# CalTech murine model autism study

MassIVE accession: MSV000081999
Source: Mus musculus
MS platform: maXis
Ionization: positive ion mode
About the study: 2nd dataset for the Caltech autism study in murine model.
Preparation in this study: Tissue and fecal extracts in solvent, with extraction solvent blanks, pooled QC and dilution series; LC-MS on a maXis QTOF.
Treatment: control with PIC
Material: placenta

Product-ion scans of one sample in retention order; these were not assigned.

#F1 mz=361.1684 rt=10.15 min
{"masses": [131.0010, 140.9854, 143.0038, 155.0039, 156.0123, 164.9923, 167.0020, 169.0113, 171.0333, 174.9914, 183.0063, 186.9853, 193.0027, 195.0362, 203.0149, 209.0331, 217.0209, 219.0717, 223.0242, 225.0381, 229.0370, 241.0396, 245.0463, 249.0430, 264.0644, 265.0731, 359.1664, 361.1690], "heights": [149, 145, 145, 472, 135, 175, 186, 189, 219, 425, 149, 206, 132, 250, 179, 169, 138, 179, 260, 138, 496, 155, 219, 165, 206, 189, 415, 999]}

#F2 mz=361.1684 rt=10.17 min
{"masses": [153.9904, 154.9909, 155.0096, 157.0164, 167.0327, 169.0128, 174.9878, 183.0268, 185.0170, 189.0066, 191.0327, 192.9995, 199.0028, 199.0316, 201.0090, 211.0274, 213.0191, 223.0310, 225.0231, 229.0333, 230.0394, 231.0346, 241.0406, 243.0417, 265.0638, 343.1921, 359.1633, 361.1712], "heights": [231, 117, 125, 218, 174, 158, 147, 131, 180, 166, 128, 139, 128, 139, 144, 272, 109, 174, 158, 171, 310, 147, 193, 223, 117, 191, 335, 999]}

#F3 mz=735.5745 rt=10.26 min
{"masses": [125.0015, 184.0741, 185.0779, 379.2825, 380.2843, 732.5512, 735.5721], "heights": [53, 999, 51, 827, 185, 39, 130]}

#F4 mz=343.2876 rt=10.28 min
{"masses": [97.1042, 111.1177, 125.0002, 125.1318, 126.8683, 137.1342, 158.9860, 163.1457, 175.1496, 184.0742, 185.0727, 186.0748, 213.0778, 224.1783, 238.8574, 239.2353, 243.0553, 256.2606, 264.2700, 265.2639, 266.2718, 287.2310, 303.1637, 321.9387, 341.1847, 341.2276, 341.2647, 343.2859], "heights": [37, 29, 162, 27, 27, 28, 37, 32, 47, 999, 29, 40, 29, 37, 27, 88, 24, 62, 508, 68, 29, 47, 52, 34, 37, 60, 52, 212]}

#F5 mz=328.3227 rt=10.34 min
{"masses": [93.0693, 95.0874, 109.0960, 111.1196, 119.0816, 135.1189, 161.1311, 177.0909, 199.1539, 203.1741, 209.1193, 228.9745, 230.8712, 237.1833, 245.0801, 247.1836, 251.1916, 263.8750, 281.2993, 281.8969, 286.3185, 303.2356, 310.3142, 311.3004, 315.1723, 326.1573, 326.2516, 328.3240], "heights": [28, 33, 78, 32, 28, 31, 126, 49, 47, 36, 39, 31, 36, 26, 40, 36, 31, 26, 28, 28, 25, 25, 89, 106, 39, 50, 29, 999]}

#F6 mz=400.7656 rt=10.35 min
{"masses": [95.0216, 125.0009, 184.0198, 184.0718, 227.8956, 257.9978, 277.0063, 332.2269, 336.3486, 337.2076, 338.2090, 339.2186, 355.2258, 359.2281, 371.2523, 371.7638, 378.7534, 379.9428, 380.2556, 380.7476, 387.7733, 388.2593, 389.2567, 389.7586, 390.2498, 390.7587, 391.2625, 398.7558], "heights": [113, 124, 74, 604, 85, 78, 91, 98, 74, 497, 135, 165, 128, 100, 221, 126, 219, 74, 245, 124, 74, 115, 999, 287, 250, 150, 102, 111]}

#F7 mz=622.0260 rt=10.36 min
{"masses": [181.0511, 184.0676, 200.9499, 245.9399, 246.9117, 254.9182, 262.1277, 262.2573, 274.0830, 287.9387, 301.0586, 349.9618, 382.2613, 393.9839, 399.2638, 449.7053, 455.9724, 488.8657, 531.2663, 532.2757, 532.6146, 533.8296, 540.0080, 567.9180, 597.4400, 612.8583, 619.3516, 622.0323], "heights": [40, 42, 50, 92, 42, 38, 40, 62, 37, 37, 37, 47, 45, 105, 48, 38, 40, 43, 53, 37, 50, 38, 67, 47, 42, 60, 100, 999]}

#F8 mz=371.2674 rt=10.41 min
{"masses": [83.0878, 85.0267, 104.0700, 118.9233, 136.9305, 139.1483, 150.1350, 155.0876, 180.9637, 198.9684, 205.0192, 215.1848, 216.9743, 220.1740, 227.2064, 258.0457, 262.2532, 264.2536, 264.2828, 268.2650, 269.3044, 283.2058, 321.8526, 322.8128, 334.0331, 358.8342, 369.1326, 369.2984], "heights": [353, 353, 317, 282, 505, 388, 247, 282, 646, 870, 306, 447, 999, 388, 341, 353, 306, 270, 517, 247, 294, 282, 353, 270, 529, 317, 317, 258]}

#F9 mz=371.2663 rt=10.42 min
{"masses": [77.0415, 91.0590, 96.0886, 97.0994, 105.0467, 109.1013, 123.1146, 136.9283, 162.9495, 180.9571, 184.0755, 216.9841, 222.0218, 239.0837, 239.1517, 247.9196, 264.2664, 268.3027, 288.2845, 315.0169, 328.1693, 331.2064, 362.2528, 362.4474, 362.7586, 362.9883, 369.1994, 371.2612], "heights": [226, 160, 190, 190, 204, 219, 160, 190, 197, 525, 591, 387, 182, 219, 175, 190, 277, 663, 168, 211, 182, 168, 219, 204, 328, 226, 262, 999]}

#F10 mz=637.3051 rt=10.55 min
{"masses": [117.0766, 179.0295, 199.0048, 227.0441, 237.1128, 239.0513, 245.9653, 247.1740, 256.1707, 275.1003, 284.9642, 301.8765, 326.1204, 337.0265, 338.0305, 354.8093, 366.1939, 393.0837, 404.2377, 478.7424, 525.1705, 526.1910, 537.3296, 581.2494, 582.2413, 583.2366, 619.8517, 637.3076], "heights": [82, 55, 70, 58, 79, 55, 55, 58, 90, 87, 79, 84, 55, 166, 73, 58, 73, 352, 61, 114, 108, 76, 55, 649, 166, 70, 70, 999]}

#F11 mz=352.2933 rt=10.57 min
{"masses": [77.0084, 124.9965, 126.0068, 151.9806, 184.0749, 191.1812, 224.1427, 256.2675, 264.2687, 265.2732, 329.6939, 331.3026, 342.2680, 343.2896, 343.7867], "heights": [33, 54, 23, 30, 999, 22, 22, 28, 609, 93, 31, 42, 23, 180, 67]}

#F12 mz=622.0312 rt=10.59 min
{"masses": [170.9457, 174.1268, 184.0765, 192.9537, 243.9414, 247.9497, 254.9296, 256.0003, 269.9300, 272.9377, 274.9301, 309.0271, 323.1782, 351.9526, 380.2749, 399.7469, 413.9730, 445.1778, 455.9870, 520.3581, 528.3210, 558.0254, 575.9899, 591.4014, 619.3598, 619.5251, 620.4220, 622.0334], "heights": [55, 57, 110, 77, 150, 55, 64, 55, 77, 57, 60, 60, 57, 55, 73, 55, 60, 71, 79, 64, 62, 64, 79, 62, 90, 62, 106, 999]}

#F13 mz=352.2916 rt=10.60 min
{"masses": [82.0664, 86.0957, 87.1044, 104.1042, 111.9888, 119.8470, 124.9978, 165.0705, 184.0741, 185.0792, 201.2480, 256.2673, 264.2687, 265.2722, 308.0329, 315.7435, 331.2997, 343.2853, 343.7921, 344.2917, 344.7969, 350.3180], "heights": [32, 55, 29, 45, 20, 27, 55, 20, 999, 96, 30, 55, 797, 136, 24, 34, 21, 145, 49, 42, 29, 26]}

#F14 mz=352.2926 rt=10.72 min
{"masses": [86.0987, 87.0981, 96.0149, 117.0753, 124.9998, 166.0674, 184.0737, 185.0797, 187.1341, 224.1684, 239.2335, 245.1899, 256.2640, 264.2697, 265.1354, 265.2689, 317.7929, 331.2536, 331.3023, 333.9113, 335.2217, 343.1288, 343.2887, 343.7916, 349.2018, 349.2937, 349.3262, 350.3182], "heights": [39, 45, 61, 37, 54, 40, 999, 105, 45, 49, 45, 40, 40, 882, 45, 101, 37, 79, 180, 42, 59, 47, 451, 93, 91, 52, 52, 51]}

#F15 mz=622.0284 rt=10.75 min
{"masses": [117.0875, 118.0983, 168.0079, 170.1089, 175.1306, 176.1424, 204.1575, 206.9651, 215.1480, 227.9568, 247.9319, 249.8820, 251.1823, 293.0984, 320.2421, 349.2488, 390.9597, 413.9705, 466.8907, 476.0100, 481.7422, 525.0618, 540.0128, 584.3444, 592.3497, 605.5781, 619.3489, 622.0271], "heights": [58, 61, 56, 49, 98, 45, 58, 52, 66, 45, 52, 45, 49, 47, 51, 85, 49, 59, 51, 47, 68, 47, 85, 73, 70, 51, 63, 999]}

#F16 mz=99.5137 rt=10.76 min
{"masses": [79.9937, 88.0048, 89.0026, 96.9261, 97.0074, 97.0288, 98.0053], "heights": [565, 608, 803, 608, 999, 739, 695]}

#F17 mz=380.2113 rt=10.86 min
{"masses": [85.1035, 117.9597, 165.0249, 170.9935, 173.0248, 174.9892, 180.9995, 189.0044, 191.0018, 197.0113, 199.0307, 201.0001, 203.0237, 204.0315, 217.0366, 236.1321, 237.0135, 239.0551, 270.1141, 283.1177, 323.2625, 337.1832, 339.1754, 341.1783, 357.1938, 357.2364, 358.1886, 359.1899], "heights": [123, 116, 100, 83, 83, 143, 96, 226, 90, 110, 86, 86, 93, 83, 146, 100, 106, 100, 129, 146, 86, 236, 189, 212, 999, 113, 116, 385]}

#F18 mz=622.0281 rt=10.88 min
{"masses": [123.1175, 157.1057, 169.0885, 175.1345, 184.0769, 189.9572, 245.9389, 267.9447, 270.9212, 289.9404, 291.1902, 300.3513, 316.9539, 331.9518, 337.0999, 339.2001, 349.9676, 427.9919, 456.0757, 475.9860, 477.9811, 497.0024, 540.0070, 597.5682, 602.8559, 615.3650, 619.3808, 622.0271], "heights": [40, 39, 35, 152, 52, 41, 36, 36, 33, 66, 47, 72, 33, 40, 40, 33, 55, 47, 46, 66, 59, 33, 41, 37, 48, 43, 138, 999]}

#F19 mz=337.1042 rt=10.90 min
{"masses": [107.0835, 163.0117, 166.8699, 189.0068, 190.0615, 195.0359, 203.0260, 217.0699, 225.1875, 228.0608, 237.1152, 263.8901, 275.1606, 280.0905, 295.3081, 310.3132, 311.8491, 335.3111, 337.1046], "heights": [89, 89, 89, 81, 89, 114, 65, 85, 61, 97, 106, 93, 81, 106, 81, 130, 77, 89, 999]}

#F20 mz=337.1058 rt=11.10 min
{"masses": [80.9472, 133.0650, 151.0919, 168.9514, 247.1300, 253.2799, 288.8711, 301.8197, 313.8654, 321.3130, 333.7743, 335.3085, 337.1037], "heights": [86, 119, 75, 78, 123, 67, 86, 52, 67, 63, 52, 63, 999]}

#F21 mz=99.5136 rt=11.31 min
{"masses": [88.0056, 89.0039, 90.0018, 91.0071, 92.9468, 97.0103], "heights": [522, 250, 386, 238, 238, 999]}

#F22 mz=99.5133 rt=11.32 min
{"masses": [86.8996, 88.0042, 90.0841, 97.0099, 98.0073], "heights": [214, 530, 153, 999, 326]}

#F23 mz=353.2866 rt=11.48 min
{"masses": [75.0267, 77.0012, 86.0943, 95.0870, 107.0570, 109.0841, 131.0890, 133.1685, 163.0545, 182.1255, 184.0717, 184.8931, 207.1065, 218.9144, 221.0817, 263.1990, 285.2974, 313.3031, 317.0990, 329.0002, 331.2974, 332.1909, 332.3094, 349.3082, 351.1480, 351.2094, 353.2879], "heights": [93, 102, 146, 97, 230, 80, 124, 66, 84, 146, 212, 93, 84, 146, 106, 84, 110, 119, 102, 88, 376, 53, 88, 88, 84, 93, 999]}

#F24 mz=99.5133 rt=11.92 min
{"masses": [96.9776, 97.0101, 98.0083], "heights": [362, 999, 529]}

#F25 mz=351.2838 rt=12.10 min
{"masses": [77.0415, 83.0830, 86.0977, 109.1032, 123.1146, 125.0011, 166.0662, 184.0741, 185.0769, 189.1705, 205.0546, 213.8008, 232.1498, 239.2409, 256.2714, 257.2675, 262.2533, 262.3177, 263.2511, 264.0191, 264.2724, 267.2451, 312.3455, 342.2799, 342.7283, 342.7801, 343.2813, 351.2890], "heights": [29, 33, 86, 29, 36, 24, 25, 999, 104, 41, 35, 57, 23, 44, 49, 38, 487, 27, 35, 25, 62, 24, 50, 198, 33, 132, 92, 34]}

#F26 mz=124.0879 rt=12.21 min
{"masses": [84.0566, 116.9727, 124.0871], "heights": [54, 49, 999]}

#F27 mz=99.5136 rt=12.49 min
{"masses": [74.9376, 89.0019, 97.0107], "heights": [267, 394, 999]}

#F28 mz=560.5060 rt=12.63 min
{"masses": [81.0338, 87.0558, 100.0866, 117.0918, 135.1003, 175.9878, 186.1230, 250.8734, 256.2584, 273.1881, 282.2755, 291.0094, 302.1451, 303.2218, 319.1852, 365.8980, 413.9751, 415.2309, 434.9791, 446.2859, 498.1360, 499.7213, 513.2684, 515.3181, 518.9677, 522.5831, 546.4692, 560.5041], "heights": [21, 16, 16, 23, 11, 12, 12, 17, 15, 11, 23, 11, 18, 13, 12, 16, 12, 14, 12, 14, 12, 13, 15, 27, 12, 15, 14, 999]}

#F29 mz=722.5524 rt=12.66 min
{"masses": [81.0318, 86.0981, 118.1545, 124.9993, 157.1283, 184.0739, 203.0626, 264.2659, 339.2925, 363.2897, 364.2617, 542.4973, 560.5048, 579.5215, 663.4432, 664.4917, 681.4650, 685.4424, 686.4432, 718.5854, 719.5267, 719.5851, 719.6689, 719.9882, 720.4413, 720.5065, 720.5712, 722.5562], "heights": [7, 9, 7, 13, 7, 231, 7, 10, 15, 24, 12, 10, 17, 9, 15, 7, 9, 31, 8, 10, 24, 42, 8, 7, 9, 14, 21, 999]}

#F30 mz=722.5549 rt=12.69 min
{"masses": [87.0441, 99.0850, 125.0024, 184.0474, 184.0746, 185.0818, 266.2878, 291.2134, 363.2957, 364.2656, 387.2328, 496.2708, 539.5269, 556.5269, 664.4713, 685.4294, 685.4500, 704.5384, 718.5785, 719.5112, 719.5679, 719.6278, 720.0058, 720.4971, 720.5917, 722.5547], "heights": [6, 6, 8, 6, 143, 21, 7, 5, 8, 10, 5, 7, 5, 14, 5, 9, 11, 6, 11, 17, 25, 7, 8, 11, 24, 999]}

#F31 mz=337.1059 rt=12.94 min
{"masses": [86.0987, 89.0613, 111.1166, 122.9701, 128.9809, 140.9847, 145.9006, 151.1019, 184.0722, 198.1312, 221.1484, 221.2216, 229.0813, 240.0571, 258.8604, 310.2994, 335.1227, 335.1518, 335.2169, 337.1078], "heights": [110, 125, 61, 110, 84, 87, 80, 87, 144, 87, 65, 84, 57, 61, 42, 84, 65, 87, 95, 999]}

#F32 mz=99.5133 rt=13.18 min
{"masses": [88.0037, 88.0662, 96.0130, 97.0114, 97.0586, 98.0091], "heights": [274, 157, 152, 999, 113, 142]}

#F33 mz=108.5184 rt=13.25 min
{"masses": [97.0079, 98.0150, 98.9510, 100.0125, 103.8886, 106.0163], "heights": [593, 999, 127, 236, 73, 170]}

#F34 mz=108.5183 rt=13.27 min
{"masses": [74.9359, 85.9471, 88.0050, 97.0096, 97.9492, 97.9944, 98.0144, 100.0065, 106.0172, 107.0143], "heights": [112, 78, 78, 302, 67, 235, 999, 41, 231, 220]}

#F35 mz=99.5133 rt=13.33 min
{"masses": [77.9933, 79.9940, 83.9975, 87.0058, 88.0067, 88.0234, 89.9514, 96.0114, 96.9908, 97.0114, 98.0116], "heights": [56, 58, 50, 96, 164, 94, 40, 92, 60, 999, 89]}

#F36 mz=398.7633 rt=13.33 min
{"masses": [86.0965, 124.9997, 163.0162, 165.0203, 181.0242, 184.0727, 198.9656, 271.9039, 313.2074, 319.1976, 320.1980, 331.2160, 332.2155, 337.2064, 338.2078, 339.2239, 341.2004, 343.1969, 349.2282, 355.2162, 356.2230, 367.1963, 387.7733, 388.2722, 398.7638], "heights": [116, 51, 127, 21, 38, 75, 25, 21, 36, 114, 35, 190, 22, 999, 110, 121, 22, 33, 44, 162, 27, 26, 23, 35, 427]}

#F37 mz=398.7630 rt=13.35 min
{"masses": [86.0979, 125.0007, 162.9481, 163.0134, 216.9776, 295.1978, 311.1862, 313.2062, 319.1957, 320.1877, 321.1834, 331.2180, 332.2162, 337.2058, 338.1646, 338.2078, 339.2154, 340.2035, 343.1932, 355.2200, 356.2284, 357.2359, 378.7490, 387.2825, 398.7632], "heights": [74, 40, 20, 75, 37, 23, 26, 69, 124, 20, 21, 172, 28, 999, 21, 140, 36, 29, 21, 136, 25, 21, 24, 24, 312]}

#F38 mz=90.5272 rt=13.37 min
{"masses": [77.9979, 79.0202, 82.0159, 86.0185, 87.0036, 88.0054, 88.0235], "heights": [115, 211, 79, 109, 290, 293, 999]}

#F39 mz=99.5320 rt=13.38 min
{"masses": [79.0185, 87.0049, 88.0046, 88.0253, 91.9532, 96.0096, 97.0114, 97.0277, 97.1201, 98.0082], "heights": [118, 330, 238, 353, 59, 344, 999, 428, 42, 336]}

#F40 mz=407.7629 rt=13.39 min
{"masses": [99.1154, 124.9982, 163.0186, 198.9668, 203.0037, 313.2089, 314.2050, 329.1974, 331.2157, 332.2168, 332.2576, 334.1686, 335.1680, 336.1772, 337.1641, 337.2089, 349.2338, 351.1854, 352.1767, 353.1834, 371.3232, 376.9750, 386.7603, 394.7634, 394.8950, 395.7705, 396.2639, 404.7775], "heights": [96, 190, 208, 134, 96, 211, 110, 123, 999, 175, 90, 110, 166, 125, 155, 177, 235, 101, 114, 92, 105, 94, 137, 157, 92, 459, 119, 161]}

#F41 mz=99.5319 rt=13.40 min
{"masses": [79.0198, 79.9991, 87.0058, 88.0059, 88.0249, 90.9447, 91.0220, 92.9486, 96.0106, 97.0088, 97.0312, 97.1285], "heights": [160, 97, 649, 341, 873, 211, 118, 122, 999, 599, 426, 51]}

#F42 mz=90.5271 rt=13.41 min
{"masses": [78.0002, 79.0203, 87.0047, 88.0231, 88.0610], "heights": [89, 106, 805, 999, 78]}

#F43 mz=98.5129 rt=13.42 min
{"masses": [87.0057, 88.0036, 88.0502, 90.9580, 95.0092, 96.0099, 97.0096], "heights": [645, 268, 217, 63, 166, 999, 771]}

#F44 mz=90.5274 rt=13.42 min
{"masses": [77.9908, 78.0201, 79.0157, 82.9957, 87.0041, 88.0065, 88.0248], "heights": [142, 129, 182, 142, 999, 279, 530]}

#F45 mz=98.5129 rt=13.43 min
{"masses": [78.0000, 86.0168, 87.0048, 88.0215, 88.9481, 88.9651, 90.9486, 96.0101, 97.0101], "heights": [62, 77, 803, 224, 30, 39, 50, 999, 448]}

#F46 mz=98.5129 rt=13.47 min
{"masses": [82.9928, 86.0083, 87.0046, 87.0410, 88.0078, 90.9476, 92.9525, 95.0137, 96.0112, 97.0106], "heights": [47, 31, 999, 46, 42, 99, 39, 104, 888, 107]}

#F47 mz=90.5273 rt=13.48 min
{"masses": [78.0000, 79.0185, 82.9953, 87.0051, 88.0242], "heights": [59, 76, 24, 999, 203]}

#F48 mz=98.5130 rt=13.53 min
{"masses": [77.9984, 86.0072, 87.0054, 88.0066, 89.0097, 90.9490, 95.0090, 96.0098, 96.1198], "heights": [55, 49, 999, 29, 28, 36, 50, 818, 37]}

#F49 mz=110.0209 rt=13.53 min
{"masses": [78.0002, 86.0066, 87.0050, 90.9483, 95.0129, 96.0104, 97.0121, 98.0140, 99.0138, 105.0152, 110.0194], "heights": [91, 49, 999, 35, 51, 728, 23, 79, 268, 85, 56]}

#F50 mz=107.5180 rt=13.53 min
{"masses": [84.0127, 86.0070, 87.0063, 88.9100, 93.0234, 95.0138, 96.0143, 96.0708, 97.9500, 98.0135, 99.0150], "heights": [142, 999, 454, 75, 96, 370, 241, 54, 79, 150, 137]}

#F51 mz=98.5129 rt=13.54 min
{"masses": [77.9997, 86.0070, 87.0053, 88.0250, 89.0266, 90.9479, 95.0094, 95.0321, 96.0104, 96.0351, 97.0106], "heights": [20, 57, 883, 20, 21, 73, 36, 30, 999, 21, 50]}
